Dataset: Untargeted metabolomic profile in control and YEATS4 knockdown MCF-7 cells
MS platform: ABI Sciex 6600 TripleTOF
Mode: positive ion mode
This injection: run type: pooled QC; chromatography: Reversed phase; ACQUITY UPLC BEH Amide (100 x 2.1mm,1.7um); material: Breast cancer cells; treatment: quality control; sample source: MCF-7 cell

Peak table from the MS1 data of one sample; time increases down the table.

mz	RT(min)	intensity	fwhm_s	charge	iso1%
108.061	1.74	2.0e3	4	-	-
206.095	1.74	1.9e3	9	-	-
686.514	1.74	1.9e3	6	-	-
69.047	1.74	1.5e3	20	-	-
662.502	1.75	1.6e4	9	1	43
246.162	1.75	7.1e3	6	-	-
476.324	1.75	7.0e3	8	-	-
521.479	1.75	3.5e3	8	1	31
824.625	1.75	2.2e3	6	-	-
447.365	1.75	1.7e3	6	-	-
778.572	1.76	4.4e3	10	-	-
84.047	1.76	2.0e3	7	-	-
623.537	1.76	1.7e3	8	-	-
610.211	1.77	4.2e3	26	-	-
698.507	1.77	3.8e3	12	-	-
537.187	1.77	3.6e3	13	-	-
794.597	1.77	3.4e3	13	-	-
538.185	1.77	3.1e3	23	1	33
660.492	1.77	3.0e3	11	1	60
711.506	1.77	2.0e3	3	-	-
685.233	1.77	1.9e3	24	-	-
125.075	1.77	1.8e3	14	-	-
153.070	1.78	2.2e3	11	-	-
477.328	1.78	2.0e3	9	-	-
267.156	1.79	7.3e3	16	-	-
175.092	1.79	5.0e3	22	-	-
612.208	1.79	2.3e3	18	1	49
634.470	1.79	1.5e3	14	-	-
168.071	1.80	1.6e4	20	-	-
310.213	1.80	2.3e3	20	-	-
801.652	1.80	2.0e3	6	-	-
221.100	1.80	1.7e3	18	-	-
536.187	1.81	5.0e3	29	-	-
674.506	1.81	3.3e3	12	-	-
549.505	1.81	3.0e3	4	1	54
548.495	1.81	2.1e3	5	-	-
843.613	1.81	1.6e3	10	-	-
664.519	1.82	1.5e4	9	1	38
314.354	1.82	3.3e3	7	1	25
824.611	1.82	2.5e3	15	1	65
80.052	1.82	2.3e3	4	-	-
684.232	1.82	2.1e3	6	-	-
648.485	1.82	2.0e3	11	1	45
371.331	1.82	1.9e3	20	-	-
831.621	1.82	1.5e3	6	-	-
778.625	1.83	5.3e3	4	-	-
520.354	1.83	4.4e3	8	-	-
368.439	1.83	3.5e3	4	1	35
672.484	1.83	1.9e3	4	1	40
359.251	1.83	1.7e3	7	-	-
316.296	1.83	1.5e3	11	-	-
122.063	1.84	3.5e3	14	-	-
116.074	1.84	2.0e3	8	-	-
737.533	1.84	1.5e3	8	-	-
610.206	1.85	3.3e3	8	-	-
608.408	1.85	2.6e3	11	-	-
100.078	1.85	2.4e3	25	-	-
549.509	1.85	2.0e3	13	-	-
108.058	1.86	3.9e3	19	-	-
170.077	1.86	2.8e3	18	-	-
157.081	1.86	2.2e3	22	-	-
173.077	1.86	2.1e3	25	-	-
627.563	1.86	1.7e3	11	-	-
801.613	1.86	1.5e3	4	-	-
722.563	1.87	7.0e3	18	1	45
802.630	1.87	4.3e3	16	1	56
304.311	1.87	3.3e3	4	1	31
107.052	1.87	2.9e3	15	-	-
298.358	1.89	6.8e3	4	1	24
312.374	1.89	4.8e3	4	1	23
132.048	1.89	2.6e3	17	-	-
521.359	1.89	1.8e3	8	-	-
359.248	1.89	1.7e3	8	-	-
798.596	1.90	3.1e3	16	-	-
378.201	1.90	2.0e3	6	-	-
266.096	1.90	1.9e3	5	-	-
252.118	1.90	1.5e3	8	-	-
286.320	1.91	4.8e3	9	1	27
81.047	1.91	3.1e3	18	-	-
169.139	1.92	2.3e3	12	-	-
112.054	1.92	1.7e3	23	-	-
149.028	1.93	1.3e4	24	-	-
130.069	1.93	1.0e4	23	1	14
284.342	1.93	5.9e3	4	1	19
82.054	1.93	1.8e3	12	-	-
329.014	1.93	1.6e3	4	-	-
111.058	1.94	9.7e3	22	-	-
167.087	1.94	6.2e3	16	-	-
158.065	1.94	2.8e3	17	-	-
799.599	1.94	2.1e3	18	-	-
359.251	1.94	1.9e3	5	-	-
180.180	1.94	1.9e3	6	-	-
730.328	1.94	1.8e3	8	-	-
246.160	1.94	1.8e3	7	-	-
758.260	1.94	1.5e3	6	-	-
244.200	1.95	1.6e4	7	1	17
256.309	1.95	8.0e3	4	1	17
218.100	1.95	5.9e3	20	-	-
272.304	1.95	2.2e3	9	1	27
346.347	1.95	2.2e3	10	-	-
